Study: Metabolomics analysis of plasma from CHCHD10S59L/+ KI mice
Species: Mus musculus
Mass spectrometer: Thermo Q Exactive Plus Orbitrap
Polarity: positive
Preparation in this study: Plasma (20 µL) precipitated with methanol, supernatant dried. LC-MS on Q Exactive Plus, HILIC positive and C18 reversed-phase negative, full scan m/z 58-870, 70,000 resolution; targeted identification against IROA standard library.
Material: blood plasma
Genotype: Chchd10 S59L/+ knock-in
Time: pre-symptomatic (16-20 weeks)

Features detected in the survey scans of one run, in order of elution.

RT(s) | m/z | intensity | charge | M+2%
70 | 229.123 | 4.4e5 | - | -
70 | 485.570 | 4.4e5 | - | -
70 | 481.260 | 3.9e5 | - | -
70 | 205.159 | 3.8e5 | - | -
70 | 251.128 | 3.8e5 | - | -
70 | 284.187 | 3.7e5 | - | -
71 | 127.076 | 2.3e6 | - | -
71 | 217.123 | 2.3e6 | 1 | -
71 | 235.133 | 2.0e6 | - | -
71 | 424.364 | 1.4e6 | - | -
71 | 327.232 | 1.2e6 | - | -
71 | 85.065 | 7.5e5 | - | -
71 | 161.096 | 7.4e5 | - | -
71 | 187.112 | 7.0e5 | - | -
71 | 201.164 | 5.5e5 | - | -
71 | 365.321 | 4.9e5 | - | -
71 | 436.416 | 4.1e5 | - | -
71 | 286.166 | 4.1e5 | - | -
71 | 237.113 | 3.7e5 | - | -
71 | 516.334 | 2.1e6 | - | -
71 | 221.118 | 1.1e6 | - | -
71 | 163.076 | 9.9e5 | - | -
71 | 624.501 | 9.8e5 | 1 | -
71 | 280.236 | 9.1e5 | - | -
71 | 171.117 | 8.6e5 | - | -
71 | 235.170 | 8.5e5 | - | -
71 | 187.097 | 8.1e5 | - | -
71 | 206.154 | 7.8e5 | - | -
71 | 234.149 | 7.5e5 | - | -
71 | 211.133 | 6.5e5 | - | -
71 | 221.154 | 5.9e5 | - | -
71 | 396.421 | 5.7e5 | - | -
71 | 251.238 | 4.7e5 | - | -
71 | 293.176 | 4.3e5 | - | -
71 | 509.505 | 4.3e5 | - | -
71 | 317.176 | 4.3e5 | - | -
71 | 485.005 | 4.2e5 | - | -
71 | 325.217 | 4.2e5 | - | -
71 | 321.207 | 3.8e5 | - | -
71 | 256.155 | 2.2e6 | - | -
71 | 422.401 | 2.2e6 | - | -
71 | 107.086 | 1.9e6 | - | -
71 | 238.144 | 1.9e6 | - | -
71 | 366.374 | 1.9e6 | - | -
71 | 368.390 | 1.8e6 | - | -
71 | 297.243 | 1.5e6 | - | -
71 | 307.227 | 1.4e6 | - | -
71 | 328.249 | 1.1e6 | - | -
71 | 320.195 | 7.9e5 | - | -
71 | 263.201 | 5.0e5 | - | -
71 | 265.217 | 4.5e5 | - | -
71 | 193.086 | 4.4e5 | - | -
71 | 297.059 | 4.2e5 | - | -
71 | 321.243 | 4.0e5 | - | -
72 | 354.374 | 1.9e6 | 1 | -
72 | 499.270 | 1.8e6 | 1 | -
72 | 325.238 | 1.7e6 | - | -
72 | 367.378 | 8.5e5 | - | -
72 | 652.495 | 7.2e5 | - | -
72 | 352.359 | 6.9e5 | - | -
72 | 675.679 | 6.8e5 | 1 | -
72 | 516.297 | 6.8e5 | - | -
72 | 450.431 | 6.5e5 | - | -
72 | 69.070 | 6.1e5 | - | -
72 | 301.181 | 5.9e5 | - | -
72 | 272.223 | 5.8e5 | - | -
72 | 395.223 | 4.0e5 | - | -
72 | 259.170 | 3.7e5 | - | -
72 | 211.170 | 2.3e6 | 1 | -
72 | 518.313 | 2.0e6 | 1 | -
72 | 116.053 | 1.9e6 | - | -
72 | 321.316 | 1.8e6 | 1 | -
72 | 83.085 | 1.0e6 | - | -
72 | 242.176 | 7.8e5 | - | -
72 | 245.175 | 6.9e5 | - | -
72 | 341.212 | 6.1e5 | - | -
72 | 231.160 | 5.3e5 | - | -
72 | 420.385 | 5.1e5 | - | -
72 | 269.212 | 4.6e5 | - | -
72 | 179.107 | 3.8e5 | - | -
72 | 175.148 | 2.5e6 | - | -
72 | 181.159 | 2.2e6 | - | -
72 | 298.311 | 2.0e6 | 1 | -
72 | 254.212 | 1.1e6 | - | -
72 | 359.223 | 1.1e6 | - | -
72 | 309.207 | 1.1e6 | - | -
72 | 207.138 | 9.5e5 | - | -
72 | 399.148 | 8.7e5 | - | -
72 | 507.273 | 8.4e5 | - | -
72 | 256.228 | 8.1e5 | - | -
72 | 408.239 | 7.7e5 | - | -
72 | 250.144 | 7.3e5 | - | -
72 | 368.244 | 7.0e5 | - | -
72 | 251.201 | 6.2e5 | - | -
72 | 307.191 | 6.0e5 | - | -
72 | 289.180 | 5.4e5 | - | -
72 | 237.185 | 5.1e5 | - | -
72 | 88.022 | 4.9e5 | - | -
72 | 406.369 | 2.2e6 | - | -
72 | 408.385 | 1.9e6 | 1 | -
